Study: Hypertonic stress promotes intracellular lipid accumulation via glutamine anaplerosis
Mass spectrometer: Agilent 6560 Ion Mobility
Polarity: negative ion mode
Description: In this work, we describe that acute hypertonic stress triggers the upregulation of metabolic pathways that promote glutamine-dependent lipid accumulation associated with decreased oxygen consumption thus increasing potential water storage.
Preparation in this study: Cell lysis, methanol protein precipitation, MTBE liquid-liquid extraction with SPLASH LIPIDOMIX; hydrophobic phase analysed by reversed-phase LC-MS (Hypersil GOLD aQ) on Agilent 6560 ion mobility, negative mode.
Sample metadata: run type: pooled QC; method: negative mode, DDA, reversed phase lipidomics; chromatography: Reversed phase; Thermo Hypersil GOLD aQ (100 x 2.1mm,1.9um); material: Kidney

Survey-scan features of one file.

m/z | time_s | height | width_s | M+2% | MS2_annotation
1504.074 | 753 | 4.3e4 | 7 | - |
1495.036 | 753 | 1.3e4 | 7 | - |
861.550 | 754 | 5.8e5 | 14 | 14 |
1534.105 | 754 | 7.1e4 | 11 | 45 |
1593.095 | 754 | 2.3e4 | 10 | - |
1619.106 | 754 | 2.0e4 | 18 | - |
772.529 | 755 | 2.5e5 | 9 | - |
1496.060 | 755 | 1.4e4 | 16 | - |
747.519 | 755 | 9.8e5 | 9 | - |
568.495 | 755 | 6.3e4 | 7 | 8 |
1530.089 | 755 | 1.4e4 | 8 | - |
1568.112 | 757 | 1.1e4 | 20 | - |
802.561 | 757 | 1.5e6 | 19 | 11 |
688.493 | 757 | 1.2e5 | 17 | 11 |
1560.120 | 757 | 4.2e4 | 11 | 47 |
1531.095 | 757 | 2.0e4 | 12 | - |
784.543 | 757 | 1.5e4 | 13 | - |
1595.129 | 758 | 1.7e4 | 11 | 23 |
836.581 | 759 | 2.9e5 | 15 | - |
1472.067 | 759 | 1.3e4 | 15 | - |
677.551 | 759 | 1.1e4 | 8 | - |
1507.093 | 760 | 2.4e4 | 12 | - |
1586.134 | 760 | 1.4e4 | 14 | - |
714.509 | 761 | 2.4e5 | 18 | - |
863.592 | 761 | 7.8e4 | 11 | - |
1532.102 | 761 | 2.2e4 | 11 | - |
696.498 | 762 | 1.1e5 | 7 | - |
773.535 | 762 | 3.6e5 | 12 | - |
811.535 | 762 | 4.7e4 | 6 | - |
165.041 | 762 | 2.0e4 | 6 | - |
239.059 | 762 | 1.3e4 | 7 | - |
840.578 | 762 | 1.3e4 | 14 | - |
313.078 | 762 | 1.1e4 | 7 | 20 |
873.551 | 764 | 8.8e4 | 8 | 17 |
828.576 | 765 | 4.3e5 | 13 | 14 |
760.515 | 765 | 3.2e5 | 10 | 11 |
897.583 | 765 | 1.1e4 | 7 | - |
786.546 | 767 | 1.0e5 | 4 | - |
810.564 | 767 | 3.0e5 | 6 | - |
845.554 | 767 | 2.3e4 | 9 | - |
911.565 | 767 | 1.6e4 | 7 | - |
800.558 | 767 | 1.3e4 | 6 | - |
866.595 | 768 | 1.3e4 | 11 | 14 |
1589.181 | 768 | 1.1e4 | 7 | - |
1555.164 | 769 | 2.3e4 | 10 | 47 |
1529.150 | 769 | 1.9e4 | 7 | 36 |
1563.166 | 769 | 1.7e4 | 5 | - |
1513.125 | 769 | 1.4e4 | 12 | 76 |
1581.174 | 769 | 1.8e4 | 17 | 57 |
750.580 | 770 | 4.6e4 | 5 | - |
797.605 | 771 | 2.7e6 | 10 | 11 |
1550.209 | 771 | 1.2e5 | 7 | 43 |
737.582 | 771 | 2.1e4 | 10 | 13 |
1549.201 | 772 | 1.3e4 | 8 | - |
1475.118 | 772 | 1.4e5 | 6 | 42 |
796.598 | 772 | 1.3e5 | 10 | - |
1501.133 | 772 | 6.1e4 | 9 | 46 |
722.514 | 773 | 1.8e6 | 7 | - |
1446.032 | 773 | 4.2e4 | 6 | 48 |
734.534 | 773 | 4.0e4 | 10 | - |
1472.047 | 773 | 3.8e4 | 8 | - |
752.529 | 773 | 1.5e4 | 13 | - |
748.529 | 774 | 8.0e5 | 12 | - |
775.548 | 774 | 1.1e5 | 22 | - |
1498.064 | 774 | 1.3e4 | 10 | - |
1640.166 | 774 | 1.1e4 | 10 | 46 |
709.552 | 776 | 1.0e5 | 8 | 10 |
878.591 | 777 | 7.5e4 | 8 | - |
702.508 | 777 | 1.7e4 | 8 | 12 |
1614.150 | 777 | 1.5e4 | 14 | 45 |
1504.142 | 777 | 1.4e4 | 19 | - |
801.566 | 778 | 1.3e5 | 17 | - |
663.573 | 778 | 1.8e4 | 7 | - |
1543.147 | 778 | 1.4e4 | 14 | - |
1591.199 | 778 | 1.4e4 | 8 | 49 |
849.553 | 778 | 1.2e4 | 9 | 19 |
861.550 | 778 | 6.8e5 | 8 | 13 |
790.556 | 778 | 1.6e5 | 14 | - |
786.532 | 778 | 9.2e4 | 25 | - |
871.570 | 778 | 5.4e4 | 8 | - |
1516.110 | 778 | 1.7e4 | 8 | - |
1565.183 | 778 | 1.6e4 | 7 | 50 |
1542.124 | 778 | 1.1e4 | 8 | - |
672.498 | 779 | 2.0e5 | 10 | - |
816.576 | 779 | 9.7e4 | 13 | 15 |
1606.171 | 780 | 1.1e4 | 7 | 63 |
812.581 | 780 | 5.9e5 | 8 | 13 |
864.611 | 780 | 9.2e4 | 8 | 16 |
1518.121 | 780 | 2.1e4 | 8 | 55 |
838.597 | 781 | 4.9e5 | 10 | 15 |
750.544 | 781 | 3.9e5 | 11 | 14 |
810.531 | 781 | 2.3e4 | 6 | - |
728.525 | 781 | 2.2e4 | 19 | 17 |
1492.105 | 781 | 1.4e4 | 8 | - |
724.529 | 782 | 3.6e5 | 7 | 11 |
795.530 | 782 | 2.8e4 | 6 | - |
1466.092 | 782 | 1.2e4 | 18 | - |
821.552 | 782 | 3.5e4 | 13 | - |
1530.144 | 783 | 1.7e4 | 9 | - |
736.550 | 784 | 3.0e5 | 9 | 11 |
761.542 | 784 | 1.2e5 | 15 | - |
1442.091 | 784 | 1.5e4 | 8 | 39 |
1468.104 | 784 | 1.4e4 | 15 | 40 |
1557.162 | 784 | 1.1e4 | 8 | - |
582.511 | 785 | 9.1e5 | 7 | 8 |
536.505 | 785 | 5.8e4 | 7 | 8 |
913.581 | 785 | 8.9e4 | 10 | 18 |
674.512 | 785 | 8.1e4 | 9 | 13 |
599.500 | 785 | 2.3e4 | 7 | - |
786.559 | 786 | 6.6e4 | 13 | - |
847.570 | 786 | 4.2e4 | 12 | 18 |
827.582 | 786 | 2.3e4 | 18 | - |
572.481 | 786 | 1.4e4 | 7 | 38 |
1546.141 | 786 | 1.2e4 | 14 | - |
608.526 | 787 | 1.2e4 | 9 | - |
740.524 | 789 | 1.3e5 | 9 | 13 |
700.527 | 789 | 5.5e4 | 12 | - |
1605.130 | 789 | 3.7e4 | 9 | 48 |
887.566 | 789 | 2.2e6 | 7 | 15 |
710.513 | 789 | 3.1e4 | 7 | 13 |
698.513 | 790 | 1.2e5 | 16 | - |
955.552 | 790 | 1.6e4 | 7 | 22 | C48H85NaO15P-
1631.142 | 790 | 1.2e4 | 8 | 61 |
873.583 | 791 | 2.1e4 | 11 | - |
666.509 | 791 | 1.2e4 | 22 | - |
581.526 | 791 | 1.1e4 | 13 | - |
701.528 | 793 | 2.9e4 | 11 | 26 |
1410.846 | 793 | 2.0e4 | 6 | 33 |
762.566 | 794 | 1.2e6 | 13 | 11 |
880.607 | 794 | 1.2e5 | 5 | 17 |
1480.129 | 794 | 2.9e4 | 5 | 47 |
854.592 | 795 | 4.1e5 | 5 | 15 |
788.582 | 795 | 3.7e5 | 8 | - |
875.567 | 795 | 3.6e4 | 6 | 19 |
1572.155 | 795 | 2.1e4 | 5 | 71 |
1506.144 | 795 | 2.0e4 | 6 | - |
842.592 | 795 | 1.9e4 | 14 | - |
826.595 | 795 | 1.4e4 | 6 | - |
800.576 | 795 | 1.4e4 | 6 | - |
1598.170 | 795 | 1.4e4 | 6 | 53 |
792.555 | 795 | 6.7e4 | 7 | 20 |
814.595 | 795 | 4.7e4 | 7 | - |
1510.119 | 795 | 1.5e4 | 6 | - |
791.585 | 795 | 1.3e4 | 4 | - |
1484.104 | 796 | 2.6e4 | 6 | 50 |
1496.123 | 796 | 1.3e4 | 6 | 45 |
1522.141 | 796 | 6.8e4 | 5 | 45 |
733.547 | 796 | 4.1e4 | 7 | 14 |
1614.166 | 796 | 2.1e4 | 6 | - |
778.561 | 797 | 3.7e5 | 7 | 12 |
1548.155 | 797 | 3.6e4 | 7 | 48 |
872.564 | 797 | 1.5e4 | 16 | - |
837.551 | 797 | 1.1e4 | 8 | - |
766.540 | 797 | 8.2e5 | 8 | 12 |
1500.100 | 797 | 1.2e4 | 6 | - |
1526.116 | 798 | 8.6e4 | 6 | 49 |
1538.136 | 798 | 5.2e4 | 7 | 47 |
1552.132 | 798 | 1.9e4 | 9 | 49 |
804.577 | 800 | 3.4e6 | 12 | 13 |
1564.153 | 800 | 2.8e5 | 8 | 50 |
901.581 | 800 | 1.4e4 | 9 | 20 |
759.562 | 800 | 1.4e4 | 17 | - |
1623.141 | 802 | 2.1e4 | 8 | 55 |
863.566 | 803 | 3.3e5 | 9 | 14 |
1590.169 | 804 | 1.5e5 | 11 | 48 |
1476.100 | 804 | 7.2e4 | 7 | 44 |
1534.111 | 804 | 1.3e4 | 12 | - |
716.524 | 805 | 6.7e5 | 7 | 10 |
774.545 | 805 | 1.3e5 | 8 | - |
584.526 | 805 | 1.8e4 | 7 | - |
1649.157 | 805 | 1.6e4 | 8 | 49 |
1535.135 | 805 | 1.6e4 | 7 | - |
239.059 | 805 | 1.1e4 | 6 | - |
1502.116 | 805 | 8.1e4 | 7 | 46 |
812.557 | 806 | 1.4e4 | 9 | - |
686.513 | 806 | 1.4e4 | 6 | 15 | C38H74NO7P [M-H]-
1460.077 | 806 | 1.2e4 | 7 | 52 |
830.592 | 807 | 1.7e6 | 9 | 13 |
742.540 | 807 | 5.8e5 | 7 | 13 |
775.550 | 807 | 1.8e5 | 7 | - |
775.592 | 807 | 9.8e4 | 8 | - |
1616.183 | 807 | 5.2e4 | 7 | 51 |
1529.134 | 807 | 3.5e4 | 7 | 22 |
770.569 | 807 | 1.3e4 | 11 | - |
898.579 | 807 | 1.2e4 | 9 | - | C46H86NNaO12P-
1327.077 | 808 | 3.8e4 | 7 | - |
613.516 | 808 | 3.3e4 | 19 | - |
801.608 | 808 | 1.9e4 | 8 | 15 |
1326.071 | 808 | 1.3e4 | 8 | - |
586.497 | 809 | 3.6e4 | 16 | - |
588.496 | 809 | 1.4e4 | 15 | 11 |
1294.067 | 810 | 1.6e5 | 8 | 38 |
1318.066 | 810 | 1.2e4 | 9 | - |
1382.119 | 811 | 1.7e5 | 9 | 42 |
1356.103 | 811 | 1.2e5 | 10 | 41 |
1302.072 | 811 | 1.3e5 | 8 | 43 |
1268.051 | 811 | 9.4e4 | 9 | 36 |
597.532 | 812 | 5.6e6 | 12 | 4 |
1328.086 | 812 | 6.0e4 | 9 | 40 |
1148.052 | 812 | 3.4e4 | 7 | 30 |
